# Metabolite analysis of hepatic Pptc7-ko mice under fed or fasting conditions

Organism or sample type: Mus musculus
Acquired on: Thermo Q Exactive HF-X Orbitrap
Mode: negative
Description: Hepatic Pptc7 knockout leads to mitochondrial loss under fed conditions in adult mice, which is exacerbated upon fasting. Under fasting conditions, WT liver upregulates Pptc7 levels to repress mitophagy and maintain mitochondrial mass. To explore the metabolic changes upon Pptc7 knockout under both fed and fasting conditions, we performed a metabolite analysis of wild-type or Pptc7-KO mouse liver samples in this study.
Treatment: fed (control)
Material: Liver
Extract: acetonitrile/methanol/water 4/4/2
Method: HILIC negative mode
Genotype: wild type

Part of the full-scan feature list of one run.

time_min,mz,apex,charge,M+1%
1.06,510.2528,2.0e6,1,29
1.06,233.0121,9.5e5,-,-
1.06,356.1032,8.0e5,-,-
1.07,329.0303,1.4e6,-,-
1.07,251.0154,7.3e5,-,-
1.08,189.0332,1.2e6,-,-
1.10,243.0442,1.0e6,-,-
1.10,155.8733,9.1e5,-,-
1.10,204.9806,7.0e5,-,-
1.11,773.5340,3.3e6,1,56
1.11,153.9807,2.0e6,-,-
1.11,807.5015,1.5e6,-,-
1.11,73.0284,1.2e6,-,-
1.11,494.2582,1.0e6,-,-
1.11,132.9284,9.7e5,-,-
1.11,288.0216,8.8e5,-,-
1.11,771.5181,7.6e5,1,56
1.11,487.3066,6.7e5,-,-
1.11,257.0697,5.3e5,-,-
1.12,304.0785,5.1e6,1,10
1.12,116.9275,4.7e6,-,-
1.12,130.9302,2.0e6,-,-
1.12,80.9641,7.6e5,-,-
1.13,277.0595,1.1e6,-,-
1.14,129.0183,4.1e6,-,-
1.14,103.9557,9.8e5,-,-
1.14,201.1126,6.9e5,-,-
1.14,171.0113,6.3e5,-,-
1.14,269.1757,5.4e5,-,-
1.15,834.5293,4.8e6,1,49
1.15,806.4981,3.0e6,-,-
1.15,810.5296,2.6e6,-,-
1.15,791.5427,2.1e6,-,-
1.15,301.1039,1.7e6,1,17
1.15,315.1743,1.1e6,1,20
1.15,782.4981,1.1e6,1,50
1.15,186.1129,1.0e6,-,-
1.15,364.1798,7.8e5,-,-
1.16,147.9456,3.9e6,-,-
1.16,497.2771,2.7e6,-,-
1.16,736.4924,1.6e6,1,44
1.16,844.5111,1.5e6,-,-
1.16,808.5106,1.0e6,1,36
1.16,407.2801,8.7e5,-,-
1.16,164.0345,5.5e5,-,-
1.16,210.9311,5.3e5,-,-
1.16,149.9438,1.5e6,-,-
1.16,166.0501,6.5e5,-,-
1.17,308.0999,1.5e6,-,-
1.17,132.8669,1.3e6,-,-
1.17,134.8641,9.1e5,-,-
1.18,131.0704,2.4e6,1,7
1.18,248.0786,2.4e6,1,12
1.18,254.9608,2.1e6,-,-
1.18,208.9340,1.3e6,-,-
1.18,127.8963,1.1e6,-,-
1.18,845.5143,8.0e5,1,65
1.18,311.0745,7.5e5,-,-
1.18,848.5415,6.1e5,-,-
1.18,430.8353,5.5e5,-,-
1.19,167.9309,1.2e6,-,-
1.19,414.8869,8.5e5,-,-
1.19,212.8342,7.9e5,-,-
1.19,489.2775,6.0e5,-,-
1.20,125.8992,3.2e6,-,-
1.20,203.8684,9.3e5,-,-
1.20,214.8322,9.0e5,-,-
1.23,235.9532,2.8e6,-,-
1.23,206.9593,9.1e5,-,-
1.24,115.0027,3.3e6,-,-
1.24,94.9796,2.6e6,-,-
1.24,205.8666,8.0e5,-,-
1.24,85.0284,1.1e6,-,-
1.25,217.8354,6.5e5,-,-
1.26,215.8372,1.5e6,-,-
1.26,203.0014,5.4e5,-,-
1.27,337.0386,9.9e5,-,-
1.27,313.9308,8.6e5,-,-
1.30,111.9564,6.1e5,-,-
1.30,435.8608,5.8e5,-,-
1.30,201.8885,5.3e5,-,-
1.31,208.8559,1.2e6,-,-
1.31,199.8901,1.1e6,-,-
1.31,195.9350,1.1e6,-,-
1.31,210.8536,7.7e5,-,-
1.32,370.8685,1.8e6,-,-
1.32,95.9335,8.5e5,-,-
1.32,474.8537,6.8e5,-,-
1.33,203.9967,7.3e5,-,-
1.34,195.9528,7.9e5,-,-
1.34,245.1180,5.4e5,-,-
1.35,315.9268,6.6e5,-,-
1.36,95.9512,7.0e5,-,-
1.37,117.0547,1.3e6,-,-
1.39,278.1065,2.3e6,-,-
1.39,194.0122,2.2e6,-,-
1.39,232.9614,1.7e6,-,-
1.39,594.2720,1.5e6,1,34
1.39,211.8014,1.1e6,-,-
1.39,515.2700,8.6e5,-,-
